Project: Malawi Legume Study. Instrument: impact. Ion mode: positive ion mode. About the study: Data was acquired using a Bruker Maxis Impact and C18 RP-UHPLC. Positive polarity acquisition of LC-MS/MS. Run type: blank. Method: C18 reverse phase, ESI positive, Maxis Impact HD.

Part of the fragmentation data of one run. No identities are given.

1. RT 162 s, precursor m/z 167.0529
84.9606:100 125.9857:34 143.9989:28 124.0894:11 105.0364:8 144.1743:7 162.0108:7 120.9807:7 163.0177:7 123.0340:6 143.9798:6 149.0337:6 125.0821:6 125.9589:5 167.0501:5 123.0107:5

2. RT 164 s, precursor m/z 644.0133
644.0085:100 641.0105:12 602.0251:4 622.0229:3 641.4903:3 589.0032:3 513.0856:2 271.0432:2 528.0933:2 539.9993:2 455.9904:2 577.5247:2 373.9608:2 533.0201:2 576.0558:2 617.9801:2 507.9253:2 230.9471:2

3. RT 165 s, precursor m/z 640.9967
641.0054:100 602.0227:37 309.9510:28 544.5479:27 394.9871:27 196.9615:26 282.9803:24 471.9513:24 529.0747:20 440.4873:19 440.9906:19 272.9359:18 510.2451:18 233.0200:18 269.9376:18 316.9374:18 411.3574:18 565.8430:18

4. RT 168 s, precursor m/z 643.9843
641.0062:100 602.0347:44 641.5137:33 518.0011:25 478.0104:23 331.9704:20 526.1738:18 570.7430:18 582.0120:18 622.0258:18 640.7475:18 292.8851:17 510.8833:16 166.9107:16 526.0227:16 569.0355:16 442.8501:15 537.6530:15

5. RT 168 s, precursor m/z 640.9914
602.0235:100 318.9638:84 609.3434:81 309.9416:64 587.4369:64 561.2270:60 366.9238:59 244.8078:57 414.9170:57 500.4474:55 520.9474:55 450.8369:50 622.0758:50 369.9470:48 582.0120:48 256.9978:47 275.0850:47 380.4049:47

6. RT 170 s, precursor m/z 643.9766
641.0074:100 602.0209:86 641.5056:57 258.9711:47 577.0485:44 563.0071:42 639.8105:42 307.9073:38 492.9222:37 642.0142:36 261.0575:35 332.9405:35 584.2715:34 325.7388:33 274.9404:29 458.9427:29 162.0010:27 541.2281:27

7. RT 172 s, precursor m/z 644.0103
644.0108:100 641.0067:11 641.5186:6 602.0199:6 210.9158:3 554.0851:3 514.0826:2 597.5611:2 499.8729:2 216.0540:2 183.0290:2 213.0810:2 641.9867:2 255.9892:2 427.1692:2 225.0399:2 399.4192:2 436.2641:2

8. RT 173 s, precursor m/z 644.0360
641.0052:100 641.5040:45 602.0282:36 603.0271:28 243.9293:24 373.9687:22 570.8544:21 199.1660:20 507.2623:20 520.0121:20 533.9150:19 633.0309:19 513.2562:18 628.9131:18 335.9926:18 383.0639:18 583.4401:18 282.0073:17

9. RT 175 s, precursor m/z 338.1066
338.1109:100 291.0111:13 275.1540:11 183.1363:11 247.0346:11 134.9211:10 305.1115:10 331.2215:10 160.0229:9 259.9931:9 219.0135:8 290.1667:8 333.8655:8 256.9981:7 336.1846:7 152.0178:7 299.0983:7

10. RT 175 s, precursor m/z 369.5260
338.9944:100 247.9297:77 275.1527:76 271.9267:53 337.9941:53 315.1289:49 97.0993:47 348.0098:47 247.9606:43 332.9397:43 333.9313:43 157.0895:41 194.0077:41 317.9872:41 339.9167:41 353.9767:40 165.9438:37 360.0077:37

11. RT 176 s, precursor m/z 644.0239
640.9995:100 602.0199:91 641.0602:41 419.9834:40 642.0193:39 435.9790:37 538.0151:36 582.0118:36 335.7790:34 457.0825:34 431.9944:32 641.4139:32 333.9947:29 416.0095:29 246.9234:27 540.4678:27 373.8771:26 539.8749:26

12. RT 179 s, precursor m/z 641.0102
602.0208:100 598.9767:45 301.2687:43 552.4586:41 582.0152:40 596.2701:38 473.0214:36 637.8890:35 287.9325:34 600.3616:34 125.9894:33 545.1834:33 583.0168:33 327.1015:32 395.1740:32 325.1595:31 633.1321:31 502.9126:30

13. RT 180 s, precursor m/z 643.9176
641.4970:100 602.0287:70 641.0105:68 276.9829:39 394.9391:37 546.1586:34 272.9648:33 407.9697:33 524.9059:32 546.9576:31 280.1144:29 392.4371:29 600.9583:29 276.1455:28 468.7950:28 481.9285:28 167.0274:27 237.9707:27

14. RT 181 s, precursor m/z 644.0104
644.0076:100 641.0020:13 602.0258:11 641.4966:6 622.0300:3 518.0032:3 311.9755:3 224.9506:3 356.0646:3 393.1003:3 582.9882:3 635.7634:3 313.9777:2 552.9662:2 278.9621:2 533.8850:2 541.6485:2 548.9078:2

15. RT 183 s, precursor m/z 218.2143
105.0343:100 180.0916:85 195.0159:85 85.0717:74 212.9526:74 178.9988:65 84.9593:63 182.1075:61 176.9823:56 192.9969:56 179.9794:54 200.9305:54 184.9877:52 200.2003:52 123.0802:48 213.0001:48 213.9769:43 173.0277:39

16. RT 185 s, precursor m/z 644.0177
644.0097:100 641.0032:16 641.4970:6 602.0286:6 637.9667:3 380.9836:3 641.2921:3 607.9589:3 632.2291:3 190.0933:3 314.9010:3 353.9402:3 387.9622:3 570.7769:3 581.5665:3 474.8958:3 494.8864:3 580.4410:3

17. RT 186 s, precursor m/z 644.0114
644.0116:100 641.0046:12 602.0214:8 584.8389:3 456.3790:3 641.5084:3 609.1676:3 305.9804:2 580.7321:2 592.0460:2 505.1977:2 433.9441:2 325.1494:2 481.0077:2 565.6545:2 585.6747:2 457.4653:2 537.9927:2

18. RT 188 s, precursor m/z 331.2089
331.2118:100 149.0603:11 268.0118:9 180.8919:7 329.1123:6 109.0538:6 256.0900:6 212.9556:5 245.0680:5 268.9016:5 218.9518:5 287.0029:5 288.9286:5 291.0594:4 306.0330:4 313.2144:4 234.9224:4 269.9398:4

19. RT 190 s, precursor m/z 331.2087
331.2113:100 149.0599:18 329.1876:7 156.0760:5 291.0183:5 189.1227:4 114.9739:3 245.0726:3 281.0083:3 233.0351:3 256.1712:3 288.9772:3 112.0810:3 261.0583:3 298.0927:3 313.2171:3 212.9121:3 99.1121:2

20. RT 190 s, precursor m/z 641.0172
602.0334:100 562.0064:71 481.9343:69 415.3600:67 361.0718:64 307.0003:59 501.8780:57 290.0005:52 320.1103:50 602.9510:50 224.0970:48 316.2298:48 553.2112:48 582.0056:48 603.1614:48 457.9673:47 488.2180:47 579.0960:47

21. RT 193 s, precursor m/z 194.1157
194.1180:100 135.0445:21 132.0139:11 151.9128:9 169.9899:8 116.0048:8 137.9635:8 140.9740:7 172.9584:7 164.0328:6 133.0618:5 151.9474:5

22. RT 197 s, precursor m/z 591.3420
343.1644:100 344.1714:17 527.0560:16 337.2061:13 405.2488:13 472.0362:13 465.9575:12 589.3106:10 86.0928:10 180.1062:10 372.8576:10 466.0043:10 202.0172:9 300.9005:9 462.0803:9 548.3040:9 168.8512:9 204.0838:9

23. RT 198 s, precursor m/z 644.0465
641.0032:100 284.1201:28 602.0118:24 637.9639:23 254.9272:20 524.1030:16 482.9832:15 497.6910:15 559.9075:14 562.0037:14 586.9253:14 297.0316:13 553.9441:13 116.9976:13 225.9959:13 356.9167:13 639.1121:13 546.5136:12

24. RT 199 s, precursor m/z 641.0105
641.0027:100 602.0148:34 383.0224:31 589.9608:27 618.0322:26 425.2525:25 234.0105:23 343.9952:23 305.1434:19 507.0041:19 595.0065:19 239.0649:18 540.9520:18 141.1069:18 615.0085:18 195.0179:17 101.0203:16 350.9634:16

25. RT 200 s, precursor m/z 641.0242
602.0187:100 484.5293:51 502.9237:46 561.9890:39 194.9049:37 522.7725:37 376.4193:35 253.0277:34 455.9872:34 486.8898:34 603.0198:34 254.9141:33 265.9930:33 568.8859:32 311.9516:30 599.0028:30 124.0397:29 265.0383:29

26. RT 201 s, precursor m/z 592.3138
343.1691:100 344.1717:30 592.3169:25 565.9813:19 211.1191:19 468.2441:18 478.0409:18 303.1754:15 589.2904:15 219.9810:14 201.2022:14 230.9766:14 470.8339:13 272.9411:12 366.9563:12 569.0005:12 272.9601:11 353.9472:11

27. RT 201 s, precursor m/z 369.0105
244.9235:100 264.1084:100 189.1736:72 207.9100:70 165.9897:68 349.0022:64 357.7385:64 337.3310:58 225.9476:54 245.0373:54 346.1177:54 283.0632:52 358.0125:52 205.9581:50 329.9535:50 360.0042:50 100.9707:48 119.0833:46

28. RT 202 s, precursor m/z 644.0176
644.0112:100 535.0936:10 641.5024:9 575.4710:8 309.9536:8 602.0249:8 397.1652:8 496.9529:8 119.0891:7 639.3464:7 518.0059:7 556.0060:7 329.9586:7 409.4677:7 239.9081:6 502.7795:6 367.4402:6 508.5074:6

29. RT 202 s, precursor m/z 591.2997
343.1657:100 344.1700:31 225.1380:10 343.1300:10 495.0949:8 344.1303:8 479.0064:7 337.1020:7 211.1223:6 437.9654:6 223.1183:6 251.9609:6 293.8968:6 392.2076:6 468.2489:6 164.0716:6 204.9739:6 248.0839:6

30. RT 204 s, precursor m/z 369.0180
251.9210:100 328.1055:98 327.9965:91 348.6516:85 357.9778:83 313.9471:72 339.0012:72 347.9890:72 359.9956:72 192.0177:70 355.9566:70 289.9424:67 348.9872:67 355.1272:65 339.1568:63 307.7281:61 348.7180:61 365.0626:61

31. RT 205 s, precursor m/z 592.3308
343.1658:100 344.1541:23 164.0692:10 337.0925:10 530.4562:10 440.4286:9 497.0340:8 517.8367:8 356.8454:7 400.4656:7 451.2517:7 478.8268:7 531.4214:7 544.1166:7 346.8799:7 571.0076:7 179.0604:7 209.1085:7

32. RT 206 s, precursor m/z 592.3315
343.1658:100 466.2374:18 344.1646:18 249.1027:7 506.0826:7 295.9674:6 356.8134:6 403.1000:6 533.0001:6 590.3166:6 589.3104:5 160.9903:5 136.0782:5 468.4732:5 117.8573:5 166.0605:5 211.1176:5 362.9484:5

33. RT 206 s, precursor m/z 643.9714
641.0064:100 602.0269:71 337.2114:35 438.9455:34 401.9036:33 444.8733:32 490.7341:32 584.9440:31 393.9581:30 166.0522:27 452.4196:27 625.0196:27 465.1541:26 641.7115:26 144.9874:25 436.4791:25 487.4547:25 518.0038:25

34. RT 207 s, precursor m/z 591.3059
343.1640:100 344.1659:22 467.2437:10 476.9431:8 566.9970:8 466.2223:7 301.1561:6 110.9769:6 212.1295:6 368.8447:6 519.9495:6 548.0747:5 175.1199:5 337.0906:5 505.1247:5 464.2270:5 320.9429:4 120.0813:4

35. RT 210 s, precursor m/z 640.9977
641.0045:100 602.0173:55 370.7137:20 422.9914:20 481.0385:19 458.6750:18 400.4417:16 150.8851:15 499.5381:15 601.8759:15 384.8674:15 504.7269:15 265.9417:14 545.0318:13 367.0301:13 386.0701:13 497.4849:13 599.3337:13

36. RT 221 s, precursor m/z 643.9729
641.0012:100 602.0277:98 472.7407:84 159.0012:77 477.9909:74 413.1813:70 163.1149:67 177.0177:67 354.0223:65 480.8134:65 338.0221:60 488.2159:60 565.9752:58 641.9835:58 331.0910:56 540.0137:56 542.8719:56 581.9195:56

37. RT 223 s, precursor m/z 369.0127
303.1828:100 348.6950:100 190.9928:95 181.0292:93 301.1190:93 321.1452:93 239.1195:90 244.2190:90 351.0193:88 365.1598:88 245.9385:85 296.9351:85 333.9777:83 340.2285:83 341.8337:80 195.9037:71 339.7190:71 172.9678:66

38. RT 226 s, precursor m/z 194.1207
194.1195:100 135.0438:42 149.0120:12 177.0282:10 181.1402:10 151.9805:9 153.0125:8 97.9885:7 171.9744:7 188.9621:7 149.0559:6 165.0287:6 179.0978:5

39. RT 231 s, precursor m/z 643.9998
644.0064:100 641.0123:14 361.0667:6 563.4843:6 404.8724:6 602.0246:6 641.0671:5 529.0156:5 241.9358:5 640.9747:5 331.9510:5 496.2868:5 589.0037:4 430.4109:4 481.0020:4 557.1558:4 613.8458:4 185.1040:4

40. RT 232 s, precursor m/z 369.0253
367.1795:100 339.0024:72 326.9568:65 306.1124:58 329.9963:52 333.9845:52 167.0170:51 307.9923:51 292.9815:48 352.1969:48 76.9702:45 145.0984:45 300.0731:45 318.0766:45 119.0862:43 316.9816:43 95.0835:42 135.1022:42

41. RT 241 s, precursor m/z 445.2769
445.2750:100 159.0114:13 428.8035:12 84.9603:11 406.0435:11 407.2869:10 222.0004:9 414.1328:9 322.8916:9 335.1630:8 162.9178:8 243.0045:8 187.0800:8 309.0384:8 372.9510:8 244.0655:8 322.0497:8 117.9964:7

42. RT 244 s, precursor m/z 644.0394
641.0128:100 417.2255:39 602.0192:38 567.5523:36 380.9391:35 513.0504:35 130.0652:34 553.0838:33 363.1716:32 220.0198:29 596.9702:29 307.0722:26 568.6284:26 538.9755:25 137.0748:24 202.9598:24 290.9220:24 605.2002:24

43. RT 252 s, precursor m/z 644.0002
644.0092:100 602.0127:14 603.0294:10 201.1190:10 621.9177:9 125.0386:8 424.8431:8 540.0100:8 233.1669:8 636.5345:8 544.1619:7 641.0114:7 642.4852:7 602.9830:6 151.0171:6 622.0399:6 625.0162:6 246.0373:6

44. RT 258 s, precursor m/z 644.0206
641.0018:100 348.4199:24 256.9832:24 580.5409:21 349.1477:21 351.8997:20 602.0082:20 400.4926:19 508.1270:19 628.6281:19 482.8546:19 503.5027:17 250.8017:17 278.8092:17 257.0164:16 329.9702:16 627.0873:16 387.0047:16

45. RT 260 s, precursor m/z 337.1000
301.0148:100 331.2094:97 228.0076:91 161.0080:86 192.0433:86 209.0818:74 159.0036:71 136.9196:69 267.0998:69 284.9794:69 329.1245:69 217.1283:66 143.0020:63 222.0058:60 123.0907:54 311.1779:49 333.2202:49 211.9154:46

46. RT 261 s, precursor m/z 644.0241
644.0147:100 602.0273:13 641.5127:10 640.9955:9 622.0256:8 254.9507:7 119.0530:7 605.4337:5 437.1051:5 626.3265:5 341.0289:5 355.2293:4 363.1787:4 472.9974:4 560.1022:4 149.0063:4 154.0515:4 215.1429:4

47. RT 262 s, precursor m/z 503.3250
261.0622:100 263.0794:87 471.0950:76 473.0370:74 324.9807:70 291.1904:65 296.0518:65 440.9505:65 173.1280:63 477.9528:63 290.9013:59 329.2070:59 162.1136:57 183.0006:57 408.8888:57 416.4009:57 243.0168:54 300.9887:54

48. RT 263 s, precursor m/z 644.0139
644.0174:100 641.0145:11 622.0231:10 309.0654:10 538.4979:10 602.0272:8 581.0783:8 640.1898:7 315.0289:6 453.1166:6 562.9886:6 176.9491:6 215.1325:6 444.9865:6 131.0050:5 261.9211:5 400.0408:5 564.0433:5

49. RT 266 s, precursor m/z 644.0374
641.0130:100 602.0309:80 323.1654:64 640.9794:58 167.0113:52 637.8514:50 228.0413:47 525.9733:47 219.9877:45 559.0078:45 501.0427:44 614.1699:44 641.1485:44 120.0772:42 140.0658:39 217.0943:39 522.8796:38 282.9147:36

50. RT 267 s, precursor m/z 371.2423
371.2419:100 358.0091:26 227.9269:25 349.0021:25 247.9314:25 245.9339:24 254.9294:24 271.9310:21 348.6628:21 167.0688:20 264.1399:20 311.9505:20 210.9271:19 328.6987:19 339.7003:19 250.9067:18 317.9615:18 161.1318:17

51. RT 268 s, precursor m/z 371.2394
371.2418:100 120.9797:34 247.9332:26 244.9390:21 252.8773:21 293.7104:19 145.0048:18 267.9830:18 204.9745:17 357.7375:17 147.0993:16 194.9704:15 358.0077:15 95.0872:14 246.9213:14 253.9435:14 277.1658:14 326.9459:14

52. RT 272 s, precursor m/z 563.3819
299.1382:100 561.2812:90 560.4515:80 204.8516:75 370.9680:75 461.0869:75 541.0130:75 398.0585:73 524.0945:73 280.9998:70 353.3301:70 431.9023:70 497.0246:70 508.9818:70 86.0979:68 123.9528:68 215.0337:68 416.8510:68

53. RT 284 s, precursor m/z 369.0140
360.0157:100 243.9373:92 357.9891:69 355.2903:60 342.3553:57 275.1445:49 358.0257:49 246.0820:48 295.9303:48 338.0032:48 342.9332:47 229.9176:43 136.0673:42 137.0537:42 265.9528:40 283.9859:40 340.0105:40 325.6628:39

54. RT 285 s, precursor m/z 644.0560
641.0198:100 557.3050:63 102.0635:60 277.9385:60 344.8511:50 496.5302:44 541.6151:44 563.8792:43 150.0136:40 286.9962:40 497.2225:40 610.9017:40 295.1138:39 475.1638:39 590.9800:39 594.9736:39 215.1775:37 523.4102:37

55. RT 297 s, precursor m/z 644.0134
644.0049:100 507.9964:12 641.0024:12 641.1680:9 83.0849:8 547.0812:8 639.8497:8 136.0708:7 239.1112:7 637.9728:7 266.0443:7 187.1080:7 313.0629:7 640.5120:7 640.9474:7 579.9523:6 147.0393:6 224.9330:6

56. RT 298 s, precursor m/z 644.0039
120.0840:100 641.0008:74 247.9499:55 625.9692:55 136.0077:52 454.0843:52 540.9617:46 554.7438:45 641.5201:45 149.0109:43 125.0111:42 336.8811:42 382.0799:42 490.9702:42 274.0757:41 415.9735:39 436.5371:39 105.0346:38

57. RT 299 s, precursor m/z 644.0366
640.9907:100 641.0396:73 451.8045:71 288.9396:67 641.3616:63 339.1417:57 479.6662:54 320.8709:52 594.0371:52 303.1820:48 379.0388:46 97.9915:44 161.0978:44 569.1518:44 307.9376:43 542.4673:43 551.1690:43 555.0119:43

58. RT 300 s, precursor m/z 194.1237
135.0451:100 95.0501:59 152.9375:56 167.0727:54 160.9815:49 172.9762:48 149.0101:44 95.0869:39 139.0324:39 188.9554:34 151.9511:33 187.9485:31

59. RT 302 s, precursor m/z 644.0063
644.0053:100 641.0054:18 449.2336:9 179.0194:9 602.0191:9 472.0211:8 373.9088:8 641.4528:7 267.0135:7 200.0013:6 458.0008:6 538.0265:6 369.3665:6 626.3994:6 575.0781:6 339.0415:5 419.3593:5 493.9958:5

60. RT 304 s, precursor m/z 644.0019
644.0071:100 243.1412:11 152.8948:10 352.0210:10 321.0160:10 270.0645:9 587.0643:9 641.5110:9 177.9356:9 119.0067:8 348.0028:8 512.6124:8 533.0701:8 560.7724:8 481.4775:8 625.0976:8 636.9843:7 613.6327:7
